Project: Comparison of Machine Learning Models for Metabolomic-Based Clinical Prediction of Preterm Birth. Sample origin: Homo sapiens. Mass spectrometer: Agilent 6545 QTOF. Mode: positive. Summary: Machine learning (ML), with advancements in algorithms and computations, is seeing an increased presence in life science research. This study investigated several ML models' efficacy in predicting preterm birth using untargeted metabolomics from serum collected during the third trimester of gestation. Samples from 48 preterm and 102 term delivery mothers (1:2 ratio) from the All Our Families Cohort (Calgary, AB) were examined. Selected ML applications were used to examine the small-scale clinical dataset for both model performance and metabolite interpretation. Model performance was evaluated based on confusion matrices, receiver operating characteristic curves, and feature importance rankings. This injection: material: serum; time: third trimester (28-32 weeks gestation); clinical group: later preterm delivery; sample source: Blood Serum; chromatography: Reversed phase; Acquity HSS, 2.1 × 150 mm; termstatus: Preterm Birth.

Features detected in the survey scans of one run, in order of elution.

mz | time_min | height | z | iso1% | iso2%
727.436 | 4.23 | 6.7e2 | - | - | -
252.123 | 4.23 | 4.9e2 | - | - | -
659.360 | 4.23 | 4.8e2 | - | - | -
69.994 | 4.23 | 4.4e2 | - | - | -
235.094 | 4.24 | 1.6e3 | - | - | -
610.319 | 4.24 | 7.4e2 | 1 | 33 | -
622.763 | 4.24 | 6.9e2 | 2 | 66 | -
392.201 | 4.24 | 5.5e2 | - | - | -
312.136 | 4.24 | 5.4e2 | - | - | -
625.771 | 4.24 | 5.0e2 | 2 | 70 | -
230.108 | 4.24 | 4.6e2 | - | - | -
415.511 | 4.24 | 2.0e3 | 3 | 66 | -
614.780 | 4.24 | 1.8e3 | 2 | 66 | -
311.885 | 4.24 | 1.1e3 | - | - | -
513.303 | 4.24 | 8.4e2 | - | - | -
706.395 | 4.24 | 7.0e2 | - | - | -
294.085 | 4.24 | 7.0e2 | - | - | -
626.351 | 4.25 | 2.5e3 | 1 | 32 | -
402.862 | 4.25 | 8.5e2 | 3 | 91 | -
217.099 | 4.25 | 6.6e2 | - | - | -
116.107 | 4.25 | 6.3e2 | - | - | -
287.145 | 4.25 | 5.1e2 | - | - | -
778.445 | 4.25 | 6.8e2 | - | - | -
714.402 | 4.25 | 6.3e2 | - | - | -
253.141 | 4.25 | 6.0e2 | - | - | -
538.299 | 4.25 | 4.9e2 | - | - | -
811.455 | 4.26 | 2.6e3 | 1 | 36 | -
668.362 | 4.26 | 9.0e2 | - | - | -
950.518 | 4.26 | 8.9e2 | 1 | 45 | -
686.807 | 4.26 | 2.7e3 | 2 | 61 | -
463.529 | 4.26 | 2.6e3 | 3 | 72 | -
670.376 | 4.26 | 2.2e3 | 1 | 34 | -
653.368 | 4.26 | 2.0e3 | - | - | -
705.392 | 4.26 | 1.8e3 | - | - | -
635.351 | 4.26 | 1.6e3 | 1 | 46 | -
348.150 | 4.26 | 1.5e3 | - | - | -
694.790 | 4.26 | 8.1e2 | 2 | 79 | -
697.797 | 4.26 | 6.5e2 | 2 | 82 | -
504.777 | 4.26 | 5.6e2 | - | - | -
361.152 | 4.26 | 5.2e2 | - | - | -
521.748 | 4.26 | 4.8e2 | - | - | -
751.428 | 4.27 | 2.3e3 | 1 | 22 | -
347.899 | 4.27 | 2.0e3 | 2 | 28 | -
450.880 | 4.27 | 1.8e3 | 3 | 69 | -
434.519 | 4.27 | 1.1e3 | 3 | 68 | -
223.144 | 4.27 | 2.8e3 | - | - | -
643.290 | 4.27 | 8.9e2 | 2 | 77 | -
175.073 | 4.27 | 8.0e2 | - | - | -
326.141 | 4.27 | 7.9e2 | - | - | -
555.313 | 4.27 | 7.3e2 | - | - | -
525.550 | 4.27 | 5.0e2 | 3 | 99 | -
109.064 | 4.27 | 4.5e2 | - | - | -
326.392 | 4.27 | 4.4e2 | - | - | -
768.848 | 4.28 | 2.0e3 | 2 | 77 | -
765.419 | 4.28 | 1.4e3 | 1 | 41 | -
208.095 | 4.28 | 1.3e3 | - | - | -
723.403 | 4.28 | 9.3e2 | 1 | 44 | -
269.099 | 4.28 | 7.3e2 | - | - | -
421.870 | 4.28 | 6.2e2 | 3 | 87 | -
654.369 | 4.28 | 6.0e2 | - | - | -
162.127 | 4.28 | 5.1e2 | - | - | -
571.308 | 4.28 | 5.0e2 | - | - | -
177.052 | 4.29 | 1.7e3 | - | - | -
520.228 | 4.29 | 6.4e2 | 3 | 85 | -
779.838 | 4.29 | 6.1e2 | 2 | 65 | -
169.085 | 4.29 | 1.2e3 | - | - | -
512.901 | 4.29 | 8.1e2 | 3 | 56 | -
287.140 | 4.29 | 4.4e2 | - | - | -
175.034 | 4.30 | 3.0e3 | - | - | -
737.419 | 4.30 | 2.6e3 | 1 | 35 | -
394.414 | 4.30 | 6.1e2 | - | - | -
513.267 | 4.30 | 5.2e2 | - | - | -
319.166 | 4.30 | 4.8e2 | - | - | -
153.091 | 4.30 | 4.6e2 | - | - | -
552.314 | 4.30 | 1.3e3 | - | - | -
273.130 | 4.30 | 1.1e3 | - | - | -
498.275 | 4.30 | 6.6e2 | - | - | -
234.110 | 4.31 | 2.2e3 | - | - | -
194.115 | 4.31 | 7.4e2 | - | - | -
372.220 | 4.31 | 6.6e2 | - | - | -
254.174 | 4.31 | 5.9e2 | - | - | -
574.357 | 4.31 | 5.5e2 | - | - | -
135.081 | 4.31 | 5.1e2 | - | - | -
267.120 | 4.31 | 1.7e3 | - | - | -
271.115 | 4.31 | 1.4e3 | - | - | -
400.219 | 4.31 | 1.3e3 | - | - | -
170.096 | 4.31 | 5.3e2 | - | - | -
363.198 | 4.32 | 1.6e3 | - | - | -
432.278 | 4.32 | 4.6e2 | - | - | -
254.136 | 4.32 | 1.5e3 | - | - | -
202.180 | 4.32 | 7.2e2 | - | - | -
430.747 | 4.32 | 6.5e2 | - | - | -
560.312 | 4.32 | 6.4e2 | - | - | -
712.387 | 4.32 | 4.4e2 | - | - | -
922.524 | 4.33 | 2.4e3 | 1 | 39 | -
456.250 | 4.33 | 9.7e2 | - | - | -
781.444 | 4.34 | 2.1e3 | - | - | -
419.756 | 4.34 | 1.3e3 | - | - | -
386.204 | 4.34 | 1.3e3 | - | - | -
214.105 | 4.34 | 1.1e3 | - | - | -
174.068 | 4.34 | 5.7e2 | - | - | -
771.277 | 4.34 | 4.5e2 | - | - | -
763.294 | 4.35 | 8.9e2 | 2 | 66 | -
507.195 | 4.35 | 7.9e2 | 3 | 66 | -
766.301 | 4.35 | 7.5e2 | 2 | 65 | -
774.285 | 4.35 | 5.3e2 | 2 | 81 | -
752.303 | 4.35 | 2.4e3 | 2 | 66 | -
755.311 | 4.35 | 1.7e3 | 2 | 62 | -
876.487 | 4.35 | 1.1e3 | - | - | -
782.448 | 4.35 | 8.5e2 | - | - | -
514.520 | 4.35 | 6.3e2 | - | - | -
889.513 | 4.35 | 6.2e2 | - | - | -
377.408 | 4.35 | 5.2e2 | - | - | -
376.907 | 4.36 | 2.9e3 | - | - | -
496.549 | 4.36 | 1.0e3 | 3 | 89 | -
418.229 | 4.36 | 6.5e2 | - | - | -
880.502 | 4.36 | 6.3e2 | 1 | 51 | -
189.050 | 4.36 | 4.6e2 | - | - | -
196.095 | 4.36 | 2.7e3 | - | - | -
114.092 | 4.36 | 8.8e2 | - | - | -
987.562 | 4.36 | 6.6e2 | - | - | -
441.738 | 4.36 | 5.9e2 | - | - | -
380.900 | 4.36 | 4.8e2 | - | - | -
682.377 | 4.36 | 4.6e2 | - | - | -
862.495 | 4.37 | 2.0e3 | 1 | 23 | -
420.258 | 4.37 | 6.8e2 | - | - | -
877.487 | 4.37 | 5.1e2 | - | - | -
431.248 | 4.37 | 4.5e2 | - | - | -
779.431 | 4.37 | 8.1e2 | - | - | -
136.076 | 4.37 | 7.9e2 | - | - | -
247.141 | 4.37 | 7.1e2 | - | - | -
243.120 | 4.37 | 6.4e2 | - | - | -
624.336 | 4.37 | 4.7e2 | 1 | 45 | -
213.109 | 4.38 | 3.2e3 | - | - | -
816.460 | 4.38 | 1.0e3 | 1 | 56 | -
721.389 | 4.38 | 6.3e2 | - | - | -
825.469 | 4.38 | 5.7e2 | 1 | 45 | -
528.289 | 4.38 | 5.6e2 | - | - | -
450.743 | 4.38 | 5.3e2 | - | - | -
120.055 | 4.38 | 5.3e2 | - | - | -
166.122 | 4.39 | 1.8e3 | - | - | -
253.104 | 4.39 | 1.7e3 | - | - | -
583.309 | 4.39 | 6.9e2 | - | - | -
506.778 | 4.39 | 5.6e2 | - | - | -
238.106 | 4.39 | 5.5e2 | - | - | -
303.140 | 4.39 | 1.2e3 | - | - | -
161.058 | 4.39 | 1.2e3 | - | - | -
427.753 | 4.39 | 7.0e2 | 2 | 55 | -
173.108 | 4.40 | 4.6e2 | - | - | -
477.306 | 4.40 | 3.2e3 | 1 | 27 | -
239.089 | 4.40 | 1.8e3 | - | - | -
293.084 | 4.40 | 5.2e2 | - | - | -
416.222 | 4.40 | 4.8e2 | - | - | -
584.265 | 4.40 | 4.5e2 | - | - | -
235.070 | 4.41 | 1.4e3 | - | - | -
620.340 | 4.41 | 7.7e2 | 1 | 44 | -
284.146 | 4.41 | 2.2e3 | - | - | -
525.268 | 4.41 | 5.4e2 | - | - | -
303.167 | 4.42 | 8.6e2 | - | - | -
505.871 | 4.42 | 8.5e2 | 3 | 78 | -
750.320 | 4.42 | 5.4e2 | - | - | -
567.318 | 4.42 | 4.7e2 | - | - | -
739.330 | 4.42 | 2.6e3 | 2 | 69 | -
111.117 | 4.42 | 5.8e2 | - | - | -
380.253 | 4.42 | 5.2e2 | - | - | -
172.133 | 4.42 | 5.1e2 | - | - | -
183.101 | 4.43 | 8.5e2 | - | - | -
666.380 | 4.43 | 6.6e2 | - | - | -
615.847 | 4.43 | 5.7e2 | - | - | -
493.223 | 4.43 | 5.2e2 | - | - | -
238.109 | 4.43 | 4.9e2 | - | - | -
663.382 | 4.43 | 8.5e2 | - | - | -
609.790 | 4.43 | 7.7e2 | 2 | 80 | -
746.419 | 4.45 | 9.7e2 | 1 | 59 | -
486.281 | 4.45 | 9.1e2 | 2 | 64 | -
936.536 | 4.45 | 4.9e2 | - | - | -
195.063 | 4.45 | 4.6e2 | - | - | -
253.153 | 4.45 | 5.7e2 | - | - | -
512.287 | 4.45 | 5.1e2 | - | - | -
649.368 | 4.45 | 4.9e2 | - | - | -
248.126 | 4.45 | 4.5e2 | - | - | -
191.068 | 4.46 | 3.1e3 | 1 | 8 | -
475.290 | 4.46 | 1.4e3 | 2 | 55 | -
506.277 | 4.46 | 1.0e3 | - | - | -
562.313 | 4.46 | 7.7e2 | - | - | -
497.774 | 4.46 | 7.0e2 | - | - | -
892.512 | 4.46 | 1.5e3 | 1 | 47 | -
494.273 | 4.46 | 5.7e2 | 2 | 59 | -
505.272 | 4.46 | 5.4e2 | - | - | -
988.554 | 4.46 | 4.4e2 | - | - | -
257.099 | 4.47 | 2.2e3 | 1 | 16 | -
209.115 | 4.47 | 1.2e3 | - | - | -
258.131 | 4.47 | 9.6e2 | - | - | -
539.556 | 4.47 | 8.2e2 | 3 | 67 | -
153.091 | 4.47 | 4.6e2 | - | - | -
808.831 | 4.47 | 2.2e3 | 2 | 70 | -
207.099 | 4.47 | 1.7e3 | - | - | -
848.487 | 4.47 | 1.6e3 | - | - | -
973.563 | 4.47 | 1.4e3 | - | - | -
552.205 | 4.47 | 7.2e2 | 3 | 71 | -
819.822 | 4.47 | 6.7e2 | 2 | 86 | -
217.106 | 4.47 | 4.7e2 | - | - | -
254.175 | 4.48 | 6.1e2 | - | - | -
240.180 | 4.49 | 2.6e3 | - | - | -
241.104 | 4.49 | 2.4e3 | 1 | 13 | -
267.120 | 4.49 | 1.5e3 | - | - | -
407.224 | 4.49 | 8.8e2 | - | - | -
223.154 | 4.50 | 1.4e3 | - | - | -
553.811 | 4.50 | 4.8e2 | - | - | -
185.128 | 4.50 | 3.0e3 | 1 | 9 | -
875.504 | 4.50 | 1.6e3 | - | - | -
344.193 | 4.50 | 9.3e2 | - | - | -
179.068 | 4.50 | 9.0e2 | - | - | -
343.185 | 4.50 | 7.5e2 | - | - | -
254.136 | 4.50 | 6.9e2 | - | - | -
131.054 | 4.50 | 4.7e2 | - | - | -
194.115 | 4.51 | 1.4e3 | - | - | -
175.074 | 4.51 | 1.4e3 | - | - | -
927.527 | 4.51 | 7.0e2 | - | - | -
890.501 | 4.51 | 5.2e2 | - | - | -
732.410 | 4.51 | 4.6e2 | - | - | -
343.187 | 4.51 | 7.6e2 | - | - | -
849.489 | 4.52 | 8.0e2 | - | - | -
531.325 | 4.52 | 7.3e2 | 2 | 45 | -
583.824 | 4.52 | 4.9e2 | - | - | -
504.277 | 4.52 | 4.6e2 | - | - | -
175.131 | 4.52 | 4.6e2 | - | - | -
511.287 | 4.52 | 1.2e3 | - | - | -
541.815 | 4.52 | 7.8e2 | 2 | 79 | -
552.806 | 4.53 | 1.4e3 | - | - | -
561.811 | 4.53 | 1.1e3 | - | - | -
560.807 | 4.53 | 6.4e2 | - | - | -
609.343 | 4.54 | 8.1e2 | - | - | -
857.486 | 4.54 | 6.8e2 | - | - | -
549.807 | 4.54 | 6.5e2 | - | - | -
565.282 | 4.54 | 5.2e2 | - | - | -
985.570 | 4.55 | 2.1e3 | 1 | 52 | -
514.306 | 4.55 | 1.9e3 | - | - | -
567.330 | 4.55 | 1.2e3 | - | - | -
166.086 | 4.55 | 4.5e2 | - | - | -
553.308 | 4.55 | 1.2e3 | - | - | -
142.122 | 4.56 | 9.1e2 | - | - | -
188.128 | 4.56 | 8.4e2 | - | - | -
123.044 | 4.56 | 6.1e2 | - | - | -
460.285 | 4.56 | 4.9e2 | - | - | -
163.549 | 4.56 | 4.8e2 | - | - | -
561.308 | 4.56 | 4.5e2 | - | - | -
269.099 | 4.56 | 2.4e3 | - | - | -
229.105 | 4.56 | 2.3e3 | - | - | -
170.118 | 4.56 | 2.1e3 | - | - | -
248.126 | 4.56 | 1.1e3 | - | - | -
253.141 | 4.56 | 7.0e2 | - | - | -
731.408 | 4.56 | 7.0e2 | - | - | -
694.380 | 4.56 | 5.1e2 | - | - | -
386.204 | 4.57 | 2.9e3 | 1 | 19 | -
530.824 | 4.57 | 1.1e3 | - | - | -
960.556 | 4.57 | 6.3e2 | - | - | -
588.374 | 4.57 | 3.3e3 | 1 | 26 | -
608.340 | 4.57 | 2.0e3 | 2 | 52 | -
617.345 | 4.57 | 1.2e3 | 2 | 69 | -
129.091 | 4.57 | 7.3e2 | - | - | -
527.315 | 4.57 | 4.9e2 | - | - | -
858.484 | 4.57 | 4.9e2 | - | - | -
294.691 | 4.58 | 1.4e3 | 2 | 41 | -
313.664 | 4.58 | 8.9e2 | 2 | 55 | -
695.333 | 4.58 | 5.6e2 | - | - | -
358.209 | 4.58 | 1.3e3 | - | - | -
224.128 | 4.58 | 7.0e2 | - | - | -
559.813 | 4.58 | 5.7e2 | - | - | -
213.073 | 4.58 | 5.5e2 | - | - | -
180.102 | 4.58 | 5.1e2 | - | - | -
196.096 | 4.59 | 7.3e2 | - | - | -
257.135 | 4.60 | 2.2e3 | 1 | 15 | -
586.859 | 4.60 | 7.2e2 | - | - | -
616.342 | 4.60 | 7.1e2 | - | - | -
959.554 | 4.60 | 1.1e3 | - | - | -
273.130 | 4.61 | 1.3e3 | - | - | -
347.166 | 4.61 | 7.9e2 | - | - | -
199.131 | 4.61 | 7.5e2 | - | - | -
539.323 | 4.61 | 5.3e2 | - | - | -
587.352 | 4.61 | 4.8e2 | - | - | -
402.235 | 4.61 | 1.9e3 | 1 | 22 | -
586.358 | 4.61 | 9.7e2 | - | - | -
104.044 | 4.61 | 8.2e2 | - | - | -
481.275 | 4.61 | 7.9e2 | - | - | -
695.393 | 4.61 | 5.6e2 | - | - | -
138.063 | 4.61 | 5.1e2 | - | - | -
209.079 | 4.62 | 1.6e3 | - | - | -
265.104 | 4.62 | 6.6e2 | - | - | -
117.549 | 4.62 | 1.7e3 | - | - | -
331.210 | 4.62 | 1.7e3 | 1 | 19 | -
128.106 | 4.62 | 1.1e3 | - | - | -
150.089 | 4.62 | 9.9e2 | - | - | -
239.070 | 4.62 | 8.1e2 | - | - | -
664.878 | 4.62 | 7.1e2 | - | - | -
124.036 | 4.62 | 6.7e2 | - | - | -
597.850 | 4.62 | 4.5e2 | - | - | -
239.089 | 4.63 | 2.3e3 | - | - | -
673.381 | 4.63 | 8.6e2 | - | - | -
58.065 | 4.63 | 5.8e2 | - | - | -
227.088 | 4.63 | 5.3e2 | - | - | -
145.101 | 4.63 | 4.4e2 | - | - | -
774.449 | 4.64 | 6.0e2 | - | - | -
605.341 | 4.64 | 5.9e2 | - | - | -
476.268 | 4.64 | 5.9e2 | - | - | -
694.892 | 4.64 | 5.1e2 | - | - | -
221.079 | 4.64 | 3.1e3 | - | - | -
203.044 | 4.64 | 1.6e3 | - | - | -
144.549 | 4.64 | 1.4e3 | - | - | -
311.079 | 4.64 | 5.4e2 | - | - | -
968.553 | 4.64 | 5.3e2 | 1 | 70 | -
453.341 | 4.64 | 5.1e2 | - | - | -
663.874 | 4.65 | 1.4e3 | - | - | -
469.277 | 4.65 | 9.0e2 | - | - | -
665.381 | 4.65 | 5.2e2 | - | - | -
451.250 | 4.65 | 4.9e2 | - | - | -
135.081 | 4.65 | 4.5e2 | - | - | -
234.122 | 4.66 | 7.6e2 | - | - | -
671.876 | 4.66 | 6.3e2 | - | - | -
805.450 | 4.66 | 5.1e2 | - | - | -
672.879 | 4.66 | 1.3e3 | 1 | 30 | -
192.102 | 4.66 | 6.3e2 | - | - | -
777.447 | 4.66 | 6.3e2 | - | - | -
750.928 | 4.66 | 5.0e2 | - | - | -
660.873 | 4.66 | 4.8e2 | 2 | 90 | -
263.125 | 4.66 | 4.7e2 | - | - | -
719.409 | 4.67 | 1.7e3 | - | - | -
664.376 | 4.67 | 1.2e3 | - | - | -
641.892 | 4.67 | 8.7e2 | 2 | 77 | -
622.355 | 4.67 | 8.4e2 | - | - | -
697.424 | 4.67 | 6.3e2 | - | - | -
842.476 | 4.67 | 5.9e2 | - | - | -
623.354 | 4.67 | 5.6e2 | - | - | -
400.219 | 4.67 | 5.4e2 | - | - | -
609.308 | 4.67 | 4.9e2 | - | - | -
430.229 | 4.67 | 4.9e2 | - | - | -
454.284 | 4.67 | 4.7e2 | - | - | -
233.114 | 4.67 | 1.3e3 | - | - | -
931.544 | 4.67 | 6.7e2 | - | - | -
615.346 | 4.67 | 6.3e2 | - | - | -
708.916 | 4.67 | 6.0e2 | - | - | -
183.063 | 4.68 | 1.1e3 | - | - | -
652.883 | 4.68 | 5.2e2 | 1 | 52 | -
275.126 | 4.68 | 5.4e2 | - | - | -
377.213 | 4.69 | 3.2e3 | 1 | 17 | -
279.120 | 4.69 | 7.4e2 | - | - | -
697.927 | 4.69 | 5.2e2 | - | - | -
699.440 | 4.69 | 1.1e3 | - | - | -
262.089 | 4.69 | 5.9e2 | - | - | -
369.198 | 4.69 | 5.4e2 | - | - | -
727.909 | 4.69 | 5.2e2 | - | - | -
775.444 | 4.70 | 1.3e3 | 2 | 56 | -
719.910 | 4.70 | 1.2e3 | 2 | 71 | -
670.881 | 4.70 | 5.7e2 | - | - | -
672.376 | 4.70 | 5.7e2 | - | - | -
189.056 | 4.70 | 5.3e2 | - | - | -
163.549 | 4.71 | 2.9e3 | 2 | 22 | -
213.073 | 4.71 | 1.4e3 | - | - | -
143.036 | 4.71 | 1.3e3 | - | - | -
350.225 | 4.71 | 1.3e3 | - | - | -
291.081 | 4.71 | 1.1e3 | - | - | -
261.156 | 4.71 | 7.9e2 | - | - | -
211.058 | 4.71 | 7.7e2 | - | - | -
531.801 | 4.71 | 6.6e2 | 2 | 71 | -
285.064 | 4.71 | 5.9e2 | - | - | -
131.002 | 4.71 | 4.9e2 | - | - | -
626.372 | 4.71 | 4.7e2 | - | - | -
257.135 | 4.71 | 1.7e3 | - | - | -
728.413 | 4.71 | 1.4e3 | 2 | 67 | -
250.143 | 4.71 | 7.6e2 | - | - | -
143.118 | 4.71 | 7.3e2 | - | - | -
726.414 | 4.71 | 7.0e2 | 2 | 98 | -
734.422 | 4.71 | 5.6e2 | - | - | -
735.921 | 4.71 | 4.7e2 | - | - | -
700.442 | 4.71 | 4.6e2 | - | - | -
783.947 | 4.72 | 1.4e3 | 1 | 38 | -
471.736 | 4.72 | 1.3e3 | 2 | 53 | -
774.942 | 4.72 | 1.3e3 | 1 | 58 | -
716.409 | 4.72 | 5.1e2 | 2 | 69 | -
211.130 | 4.72 | 4.8e2 | - | - | -
569.314 | 4.72 | 2.6e3 | 1 | 23 | -
120.081 | 4.72 | 2.2e3 | - | - | -
587.336 | 4.72 | 7.8e2 | 2 | 60 | -
782.945 | 4.72 | 6.8e2 | - | - | -
805.960 | 4.72 | 5.6e2 | - | - | -
953.543 | 4.72 | 4.8e2 | - | - | -
888.515 | 4.72 | 4.7e2 | - | - | -
916.521 | 4.73 | 4.4e2 | - | - | -
219.099 | 4.73 | 2.1e3 | - | - | -
784.449 | 4.73 | 1.2e3 | - | - | -
335.135 | 4.73 | 9.3e2 | - | - | -
727.411 | 4.73 | 7.4e2 | - | - | -
268.152 | 4.73 | 6.4e2 | - | - | -
350.726 | 4.73 | 5.6e2 | - | - | -
680.389 | 4.73 | 5.0e2 | - | - | -
904.466 | 4.74 | 1.0e3 | 1 | 50 | -
733.423 | 4.74 | 6.7e2 | - | - | -
861.995 | 4.74 | 4.7e2 | - | - | -
724.428 | 4.74 | 4.5e2 | - | - | -
830.476 | 4.74 | 1.5e3 | - | - | -
